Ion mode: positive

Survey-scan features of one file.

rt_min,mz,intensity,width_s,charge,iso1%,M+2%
14.52,291.095,1.3e1,6,-,-,-
14.53,243.877,4.4e1,8,-,-,-
14.53,511.189,2.8e1,3,-,-,-
14.53,579.240,1.7e1,4,-,-,-
14.53,496.467,1.3e1,5,-,-,-
14.54,540.155,6.3e1,14,-,-,-
14.54,538.145,1.5e1,10,-,-,-
14.54,554.524,1.4e1,7,-,-,-
14.54,576.512,2.0e1,6,-,-,-
14.54,466.418,1.8e1,6,-,-,-
14.54,596.577,1.5e1,7,-,-,-
14.55,483.241,6.7e1,14,-,-,-
14.55,639.079,4.1e1,7,-,-,-
14.55,270.584,3.4e1,8,-,-,-
14.55,338.323,2.6e1,3,-,-,-
14.55,594.554,1.8e1,5,-,-,-
14.55,622.569,1.6e1,5,-,-,-
14.55,604.541,1.3e1,4,-,-,-
14.56,965.446,6.7e1,9,-,-,-
14.56,687.076,1.7e1,8,-,-,-
14.56,511.691,1.6e1,4,-,-,-
14.57,1021.354,3.3e1,12,1,55,-
14.57,578.147,2.8e1,8,-,-,-
14.57,620.553,1.4e1,3,-,-,-
14.57,101.012,1.3e1,7,-,-,-
14.58,537.148,3.0e1,12,-,-,-
14.58,536.145,2.5e1,6,-,-,-
14.58,291.600,2.2e1,3,-,-,-
14.58,494.435,2.1e1,6,-,-,-
14.58,417.222,1.8e1,3,-,-,-
14.58,566.525,1.7e1,8,-,-,-
14.58,520.431,1.5e1,4,-,-,-
14.59,143.964,5.2e1,7,-,-,-
14.59,140.999,4.6e1,5,-,-,-
14.59,511.193,3.2e1,6,-,-,-
14.59,223.986,2.2e1,4,-,-,-
14.59,269.082,1.5e1,7,-,-,-
14.60,506.226,8.6e1,13,-,-,-
14.60,271.085,6.7e1,10,-,-,-
14.60,449.225,5.4e1,8,-,-,-
14.60,967.455,3.8e1,8,-,-,-
14.60,778.468,2.1e1,13,-,-,-
14.60,115.969,2.1e1,10,-,-,-
14.60,607.137,1.9e1,4,-,-,-
14.60,503.189,1.7e1,9,-,-,-
14.60,290.597,4.4e1,5,-,-,-
14.60,527.195,3.8e1,5,-,-,-
14.60,337.250,2.4e1,5,-,-,-
14.60,512.191,2.1e1,5,-,-,-
14.60,484.242,1.9e1,7,-,-,-
14.60,540.509,1.9e1,7,-,-,-
14.60,510.467,1.8e1,7,-,-,-
14.60,526.499,1.7e1,2,-,-,-
14.60,391.214,1.7e1,5,-,-,-
14.60,1043.333,1.5e1,5,-,-,-
14.61,182.959,3.7e1,16,-,-,-
14.61,966.467,3.6e1,3,-,-,-
14.62,987.423,4.1e1,10,-,-,-
14.63,374.283,2.7e1,4,-,-,-
14.63,492.418,1.7e1,4,-,-,-
14.63,643.084,1.5e1,7,-,-,-
14.63,588.508,1.3e1,7,-,-,-
14.63,572.452,1.3e1,6,-,-,-
14.64,1023.383,3.1e1,4,-,-,-
14.64,145.958,2.3e1,7,-,-,-
14.65,243.880,4.2e1,4,-,-,-
14.65,543.161,3.4e1,4,-,-,-
14.65,506.430,2.1e1,4,-,-,-
14.65,496.449,1.8e1,4,-,-,-
14.65,636.243,5.4e1,3,-,-,-
14.65,588.201,3.2e1,3,2,49,-
14.65,1101.469,2.2e1,3,-,-,-
14.65,223.983,1.8e1,5,-,-,-
14.65,388.622,1.8e1,3,-,-,-
14.65,636.588,1.6e1,6,-,-,-
14.66,737.306,8.3e1,4,-,-,-
14.66,367.606,5.9e1,3,2,34,-
14.66,780.185,5.0e1,4,-,-,-
14.66,721.318,4.3e1,3,-,-,-
14.67,304.963,2.9e1,3,-,-,-
14.67,592.530,2.0e1,10,-,-,-
14.67,602.508,1.6e1,6,-,-,-
14.68,529.347,2.4e1,4,-,-,-
14.68,537.157,2.2e1,5,-,-,-
14.68,534.459,1.8e1,7,-,-,-
14.69,580.540,2.5e1,6,-,-,-
14.69,524.477,2.2e1,5,-,-,-
14.69,413.260,1.7e1,4,-,-,-
14.70,354.323,4.0e1,2,-,-,-
14.70,508.460,2.4e1,5,-,-,-
14.70,566.529,2.1e1,5,-,-,-
14.70,650.608,1.6e1,4,-,-,-
14.71,494.436,2.3e1,10,-,-,-
14.71,449.236,7.0e1,7,-,-,-
14.71,284.903,2.3e1,4,-,-,-
14.71,480.413,1.7e1,6,-,-,-
14.72,779.479,1.6e1,3,-,-,-
14.73,542.161,5.3e1,5,-,-,-
14.73,304.958,3.3e1,3,-,-,-
14.73,520.453,2.7e1,7,-,-,-
14.73,482.434,2.4e1,3,-,-,-
14.74,564.517,2.7e1,4,-,-,-
14.74,606.542,1.6e1,4,-,-,-
14.74,656.551,1.4e1,3,-,-,-
14.74,638.616,1.3e1,3,-,-,-
14.75,243.879,6.0e1,4,-,-,-
14.75,223.980,2.6e1,4,-,-,-
14.75,967.461,2.6e1,5,-,-,-
14.76,524.468,2.0e1,6,-,-,-
14.76,450.243,1.8e1,4,-,-,-
14.76,648.585,1.7e1,10,-,-,-
14.76,1026.400,1.6e1,3,-,-,-
14.76,643.073,1.4e1,3,-,-,-
14.76,687.091,2.6e1,4,-,-,-
14.76,568.533,1.8e1,5,-,-,-
14.76,239.233,1.6e1,7,-,-,-
14.76,664.624,1.3e1,3,-,-,-
14.77,989.438,1.8e1,6,-,-,-
14.77,632.563,1.8e1,10,-,-,-
14.78,731.364,2.6e1,4,-,-,-
14.78,767.392,2.1e1,7,-,-,-
14.78,610.563,2.0e1,5,-,-,-
14.78,674.603,1.4e1,6,-,-,-
14.78,518.429,1.4e1,5,-,-,-
14.79,654.556,1.4e1,6,-,-,-
14.80,596.564,2.7e1,4,-,-,-
14.80,590.513,2.5e1,11,-,-,-
14.80,522.467,2.2e1,5,-,-,-
14.80,144.985,2.0e1,8,-,-,-
14.80,662.599,1.6e1,4,-,-,-
14.81,186.974,3.5e1,4,-,-,-
14.81,315.260,2.7e1,7,-,-,-
14.82,492.415,2.7e1,3,-,-,-
14.82,873.436,1.6e1,3,-,-,-
14.82,651.587,1.5e1,7,-,-,-
14.82,509.235,3.2e1,4,-,-,-
14.82,506.432,2.9e1,9,-,-,-
14.82,682.100,2.4e1,4,-,-,-
14.82,337.264,1.9e1,4,-,-,-
14.83,578.521,2.9e1,7,-,-,-
14.83,564.504,2.4e1,5,-,-,-
14.83,545.161,1.8e1,4,-,-,-
14.84,634.572,2.2e1,6,-,-,-
14.84,646.573,2.2e1,14,-,-,-
14.84,684.104,2.1e1,6,-,-,-
14.84,584.187,1.8e1,7,-,-,-
14.84,778.472,1.7e1,4,-,-,-
14.84,967.481,1.7e1,4,-,-,-
14.84,591.520,1.6e1,6,-,-,-
14.84,454.409,1.3e1,5,-,-,-
14.85,566.525,3.1e1,10,-,-,-
14.85,532.449,2.2e1,4,-,-,-
14.85,450.235,2.2e1,9,-,-,-
14.85,470.443,1.3e1,3,-,-,-
14.85,541.510,1.3e1,8,-,-,-
14.86,245.870,3.6e1,4,-,-,-
14.87,486.265,4.0e1,4,-,-,-
14.87,608.566,2.7e1,9,-,-,-
14.87,551.516,1.8e1,5,-,-,-
14.87,101.012,1.5e1,11,-,-,-
14.87,300.963,1.4e1,4,-,-,-
14.87,508.457,3.2e1,3,-,-,-
14.87,526.500,2.0e1,7,-,-,-
14.87,513.705,1.5e1,5,-,-,-
14.87,547.462,1.5e1,4,-,-,-
14.87,146.974,1.4e1,6,-,-,-
14.87,683.091,1.3e1,2,-,-,-
14.88,542.173,7.4e1,20,-,-,-
14.88,970.480,3.9e1,9,-,-,-
14.88,534.465,2.9e1,13,-,-,-
14.88,606.535,2.5e1,7,-,-,-
14.88,713.160,2.3e1,6,-,-,-
14.88,660.581,1.6e1,4,-,-,-
14.88,593.545,1.3e1,4,-,-,-
14.89,182.960,4.1e1,11,-,-,-
14.89,548.471,3.1e1,9,-,-,-
14.89,144.984,3.0e1,5,-,-,-
14.89,767.386,2.9e1,14,-,-,-
14.89,624.584,2.5e1,4,-,-,-
14.89,138.980,1.9e1,4,-,-,-
14.89,675.613,1.6e1,4,-,-,-
14.89,269.957,1.5e1,5,-,-,-
14.89,685.100,1.4e1,5,-,-,-
14.90,580.157,4.6e1,6,-,-,-
14.90,468.253,3.9e1,5,-,-,-
14.90,600.517,2.1e1,5,-,-,-
14.90,514.470,1.9e1,5,-,-,-
14.90,100.962,1.5e1,7,-,-,-
14.91,1025.391,5.2e1,17,-,-,-
14.91,552.502,3.8e1,7,-,-,-
14.91,239.230,3.3e1,4,-,-,-
14.91,1027.384,2.8e1,6,-,-,-
14.91,506.441,2.6e1,10,-,-,-
14.91,686.460,2.0e1,6,-,-,-
14.91,652.593,1.4e1,3,-,-,-
14.92,143.962,7.3e1,19,-,-,-
14.92,520.455,2.6e1,5,-,-,-
14.92,634.584,2.1e1,3,-,-,-
14.92,497.461,1.6e1,4,-,-,-
14.92,523.209,1.5e1,8,-,-,-
